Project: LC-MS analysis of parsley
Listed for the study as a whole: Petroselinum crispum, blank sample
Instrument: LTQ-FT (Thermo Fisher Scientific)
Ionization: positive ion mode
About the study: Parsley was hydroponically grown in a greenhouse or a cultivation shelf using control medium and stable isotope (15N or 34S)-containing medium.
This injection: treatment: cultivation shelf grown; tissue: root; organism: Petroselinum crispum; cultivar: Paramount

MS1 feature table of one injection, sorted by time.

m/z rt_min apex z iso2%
669.2173 54.78 9.8e4 1 9
436.1638 54.78 8.3e4 1 -
183.0858 54.78 4.1e4 - -
614.3066 54.78 3.6e4 - -
814.2993 54.85 1.0e5 1 -
614.3253 54.85 4.5e4 - -
552.8938 54.85 3.6e4 - -
691.1107 54.85 3.5e4 - -
730.3322 54.88 3.2e4 1 -
436.6656 54.91 3.1e4 - -
857.3007 54.91 3.0e4 1 -
691.0841 54.95 3.5e4 - -
816.3154 54.99 6.5e4 1 11
552.8658 54.99 4.0e4 - -
1005.2656 55.06 9.3e4 1 18
614.2889 55.06 3.7e4 - -
538.2578 55.06 3.7e4 1 -
552.8587 55.06 3.3e4 - -
691.0729 55.06 3.2e4 - -
614.2787 55.12 3.4e4 - -
691.0606 55.12 3.0e4 - -
614.2676 55.19 3.2e4 - -
747.2489 55.23 1.2e5 1 7
710.3062 55.23 4.4e4 1 -
714.2900 55.26 6.4e4 1 -
831.2335 55.33 6.0e4 1 9
611.2807 55.33 4.7e4 1 -
183.0862 55.36 4.2e4 - -
552.8803 55.36 3.0e4 - -
857.3005 55.54 1.3e5 1 15
552.8561 55.54 2.9e4 - -
708.2903 55.54 2.9e4 1 -
614.2705 55.64 3.8e4 - -
691.0554 55.64 3.0e4 - -
552.8461 55.64 3.0e4 - -
650.3101 55.68 4.6e4 1 -
799.2072 55.68 3.8e4 1 11
433.2329 55.68 3.4e4 1 -
566.2525 55.71 3.2e4 - -
552.8637 55.79 3.1e4 - -
691.0886 55.92 3.0e4 - -
664.3004 55.96 4.4e4 1 -
584.2633 56.03 5.4e4 1 -
614.2816 56.03 3.5e4 - -
183.0861 56.03 3.5e4 1 -
691.0648 56.03 3.2e4 - -
1106.5735 56.06 6.6e4 1 18
580.2320 56.06 5.8e4 1 6
927.4939 56.10 4.4e4 1 17
614.2930 56.24 3.1e4 - -
614.2817 56.31 3.1e4 - -
740.2684 56.34 5.5e4 1 -
624.2580 56.41 3.8e4 1 -
614.3027 56.41 3.1e4 - -
552.8710 56.41 2.8e4 - -
691.0876 56.45 2.8e4 - -
614.2785 56.52 3.9e4 - -
691.0610 56.52 3.2e4 - -
454.2432 56.59 4.1e4 1 -
552.8627 56.59 2.9e4 - -
691.0729 56.62 3.1e4 - -
974.5323 56.66 1.1e5 1 17
439.3568 56.66 4.9e4 1 -
795.4520 56.66 4.2e4 1 -
183.0861 56.66 3.6e4 - -
957.5052 56.66 3.6e4 1 18
552.8517 56.66 3.5e4 - -
436.2326 56.70 3.4e4 1 -
758.2799 56.73 1.1e5 1 7
773.2648 56.77 5.8e4 1 10
183.0857 56.84 3.2e4 - -
614.3122 56.84 3.0e4 - -
614.3015 56.91 3.0e4 - -
552.8719 56.91 2.8e4 - -
183.0859 56.98 3.7e4 - -
742.2843 57.05 1.1e5 1 8
772.2952 57.29 1.1e5 1 -
592.3740 57.50 7.8e4 1 -
885.2077 57.50 6.9e4 1 17
377.2796 57.50 4.7e4 1 -
650.3102 57.54 6.3e4 1 -
581.2703 57.54 5.0e4 1 -
614.2803 57.57 2.8e4 - -
648.2951 57.67 4.4e4 1 -
183.0861 57.67 4.1e4 1 -
566.2531 57.71 1.2e5 1 -
614.3064 57.71 4.3e4 - -
552.8767 57.71 4.0e4 - -
691.0885 57.71 3.7e4 - -
780.2948 57.71 2.9e4 1 -
724.3226 57.74 4.2e4 1 -
247.0964 57.87 3.9e4 1 -
691.0766 57.87 3.0e4 - -
819.2701 57.87 2.8e4 1 -
305.1017 57.94 5.5e4 1 -
598.2787 57.97 7.2e4 1 7
470.1654 58.01 3.5e4 1 -
741.2830 58.04 1.1e5 - -
453.1388 58.04 7.1e4 - -
371.6698 58.04 4.1e4 2 -
